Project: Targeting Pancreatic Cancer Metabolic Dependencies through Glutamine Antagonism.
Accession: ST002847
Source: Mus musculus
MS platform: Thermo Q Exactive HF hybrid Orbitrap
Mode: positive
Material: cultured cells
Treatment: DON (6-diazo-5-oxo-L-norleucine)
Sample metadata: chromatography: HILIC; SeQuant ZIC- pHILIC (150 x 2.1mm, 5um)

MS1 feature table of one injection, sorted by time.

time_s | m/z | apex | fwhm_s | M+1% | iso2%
182 | 121.890 | 1.8e5 | 6 | - | -
182 | 257.222 | 1.2e5 | 16 | - | -
182 | 181.159 | 9.7e4 | 15 | - | -
182 | 749.613 | 8.8e4 | 14 | - | -
182 | 319.226 | 7.5e4 | 14 | - | -
182 | 121.936 | 6.2e4 | 13 | - | -
182 | 476.305 | 4.8e4 | 6 | - | -
184 | 487.575 | 1.3e5 | 35 | - | -
184 | 104.107 | 1.3e5 | 30 | - | -
184 | 163.148 | 8.7e4 | 18 | - | -
184 | 194.117 | 7.3e4 | 38 | - | -
184 | 208.169 | 6.5e4 | 9 | - | -
184 | 230.247 | 5.9e4 | 16 | - | -
184 | 185.128 | 5.0e4 | 12 | - | -
184 | 819.629 | 4.0e4 | 10 | - | -
184 | 133.101 | 3.9e4 | 8 | - | -
185 | 121.892 | 2.0e5 | 13 | - | -
185 | 323.206 | 1.0e5 | 12 | - | -
185 | 180.175 | 8.8e4 | 11 | - | -
185 | 388.253 | 8.7e4 | 14 | - | -
185 | 303.173 | 4.6e4 | 9 | - | -
187 | 219.095 | 1.9e5 | 18 | - | -
187 | 260.185 | 7.0e4 | 6 | - | -
187 | 240.232 | 6.7e4 | 22 | - | -
187 | 432.279 | 5.9e4 | 11 | - | -
187 | 694.563 | 5.9e4 | 75 | - | -
187 | 419.363 | 5.8e4 | 12 | - | -
188 | 78.023 | 1.7e5 | 16 | - | -
188 | 78.000 | 1.6e5 | 33 | - | -
188 | 343.295 | 7.7e4 | 18 | - | -
188 | 767.597 | 7.5e4 | 89 | - | -
188 | 117.091 | 7.1e4 | 23 | - | -
188 | 274.274 | 5.3e4 | 32 | - | -
188 | 384.220 | 4.9e4 | 88 | - | -
188 | 454.328 | 4.9e4 | 19 | - | -
188 | 675.542 | 4.6e4 | 12 | - | -
188 | 487.751 | 4.3e4 | 20 | - | -
188 | 243.206 | 4.0e4 | 13 | - | -
189 | 174.149 | 1.7e5 | 13 | - | -
189 | 121.871 | 1.7e5 | 11 | - | -
